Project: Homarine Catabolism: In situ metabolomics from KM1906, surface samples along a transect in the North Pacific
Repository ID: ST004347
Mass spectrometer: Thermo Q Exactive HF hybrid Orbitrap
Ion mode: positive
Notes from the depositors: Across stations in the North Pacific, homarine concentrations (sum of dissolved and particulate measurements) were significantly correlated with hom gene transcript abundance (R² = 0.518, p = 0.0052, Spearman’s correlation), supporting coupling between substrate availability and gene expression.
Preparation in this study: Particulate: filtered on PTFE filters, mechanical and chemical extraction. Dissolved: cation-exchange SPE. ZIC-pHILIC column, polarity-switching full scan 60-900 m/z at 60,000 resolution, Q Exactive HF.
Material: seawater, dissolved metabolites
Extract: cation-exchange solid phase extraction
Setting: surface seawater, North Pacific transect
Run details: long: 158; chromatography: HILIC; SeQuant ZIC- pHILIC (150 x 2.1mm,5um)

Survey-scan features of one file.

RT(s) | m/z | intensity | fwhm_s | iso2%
3 | 214.090 | 2.8e8 | 4 | 4
3 | 158.027 | 2.0e7 | 4 | 5
3 | 141.001 | 6.7e6 | 4 | -
3 | 95.050 | 4.6e6 | 3 | -
3 | 212.074 | 3.3e6 | 3 | -
3 | 228.069 | 1.5e6 | 3 | -
3 | 105.045 | 1.3e6 | 4 | -
3 | 73.065 | 1.2e6 | 5 | -
3 | 91.055 | 1.1e6 | 3 | -
3 | 170.027 | 8.4e5 | 6 | -
3 | 219.047 | 6.9e5 | 6 | -
3 | 107.086 | 4.1e5 | 6 | -
3 | 169.122 | 3.8e5 | 6 | -
3 | 97.065 | 3.4e5 | 5 | -
3 | 113.060 | 3.0e5 | 4 | -
3 | 109.102 | 2.8e5 | 6 | -
3 | 151.112 | 2.4e5 | 5 | -
3 | 123.117 | 1.9e5 | 6 | -
3 | 79.055 | 1.5e5 | 6 | -
3 | 143.107 | 1.0e5 | 6 | -
4 | 231.116 | 2.2e7 | 4 | 4
4 | 61.040 | 1.6e6 | 5 | -
4 | 102.092 | 1.1e6 | 4 | -
4 | 100.076 | 1.0e6 | 11 | -
4 | 60.045 | 9.4e5 | 4 | -
4 | 112.062 | 2.1e5 | 10 | -
4 | 226.054 | 2.0e5 | 6 | -
4 | 112.051 | 1.0e5 | 6 | -
5 | 113.108 | 2.0e8 | 3 | -
5 | 74.097 | 1.3e8 | 3 | -
5 | 111.092 | 1.3e8 | 3 | -
5 | 139.123 | 6.9e7 | 3 | -
5 | 157.134 | 5.7e7 | 3 | -
5 | 96.081 | 4.4e7 | 3 | -
5 | 88.076 | 2.4e7 | 3 | -
5 | 132.102 | 2.2e7 | 3 | -
5 | 114.092 | 1.8e7 | 3 | -
5 | 116.107 | 1.5e7 | 3 | -
5 | 70.066 | 7.8e6 | 3 | -
5 | 100.113 | 7.5e6 | 3 | -
5 | 87.092 | 4.3e6 | 6 | -
5 | 259.148 | 3.3e6 | 3 | 7
5 | 131.118 | 3.3e6 | 8 | -
5 | 102.128 | 2.9e6 | 3 | -
5 | 97.077 | 2.7e6 | 3 | -
5 | 156.150 | 2.1e6 | 3 | -
5 | 144.138 | 1.6e6 | 3 | -
5 | 85.077 | 1.5e6 | 6 | -
5 | 94.066 | 1.5e6 | 4 | -
5 | 86.061 | 1.2e6 | 4 | -
5 | 90.092 | 8.3e5 | 4 | -
5 | 118.087 | 7.4e5 | 104 | -
5 | 137.107 | 5.2e5 | 3 | -
5 | 86.097 | 4.8e5 | 3 | -
5 | 129.102 | 3.7e5 | 3 | -
5 | 98.061 | 3.1e5 | 4 | -
5 | 84.081 | 2.8e5 | 4 | -
5 | 128.144 | 2.8e5 | 6 | -
5 | 122.097 | 2.7e5 | 4 | -
5 | 68.050 | 1.7e5 | 6 | -
5 | 123.041 | 1.7e5 | 4 | -
5 | 391.285 | 1.5e5 | 9 | -
5 | 164.137 | 1.3e5 | 4 | -
5 | 136.022 | 1.3e5 | 23 | -
6 | 72.082 | 7.1e7 | 4 | -
6 | 80.050 | 5.4e5 | 6 | -
6 | 234.918 | 5.0e5 | 5 | -
6 | 274.910 | 3.8e5 | 5 | -
6 | 168.946 | 3.6e5 | 5 | -
6 | 227.621 | 1.9e5 | 6 | -
7 | 128.954 | 3.3e6 | 6 | -
7 | 144.928 | 2.4e5 | 7 | -
7 | 340.883 | 1.3e5 | 5 | -
7 | 296.918 | 1.3e5 | 5 | -
7 | 318.901 | 1.2e5 | 5 | -
8 | 133.134 | 9.5e4 | 8 | -
9 | 324.077 | 3.5e5 | 18 | -
9 | 383.400 | 2.9e5 | 16 | -
9 | 93.022 | 1.0e5 | 19 | -
10 | 339.265 | 4.6e5 | 85 | -
10 | 369.135 | 1.5e5 | 15 | -
11 | 284.197 | 4.5e5 | 84 | -
11 | 520.356 | 2.4e5 | 14 | -
11 | 125.071 | 1.9e5 | 11 | -
12 | 194.085 | 3.6e5 | 83 | -
12 | 108.081 | 1.4e5 | 22 | -
13 | 341.104 | 8.0e5 | 84 | -
14 | 130.159 | 1.6e5 | 38 | -
15 | 297.050 | 1.7e5 | 84 | -
21 | 296.046 | 4.0e6 | 84 | -
21 | 269.035 | 3.5e5 | 84 | -
27 | 125.071 | 2.0e5 | 19 | -
27 | 95.025 | 1.5e5 | 56 | -
27 | 286.117 | 1.5e5 | 81 | -
34 | 85.077 | 1.8e5 | 61 | -
35 | 88.113 | 1.0e5 | 141 | -
38 | 241.060 | 1.0e5 | 80 | -
51 | 125.071 | 2.0e5 | 19 | -
54 | 125.071 | 1.8e5 | 7 | -
77 | 112.062 | 2.0e5 | 12 | -
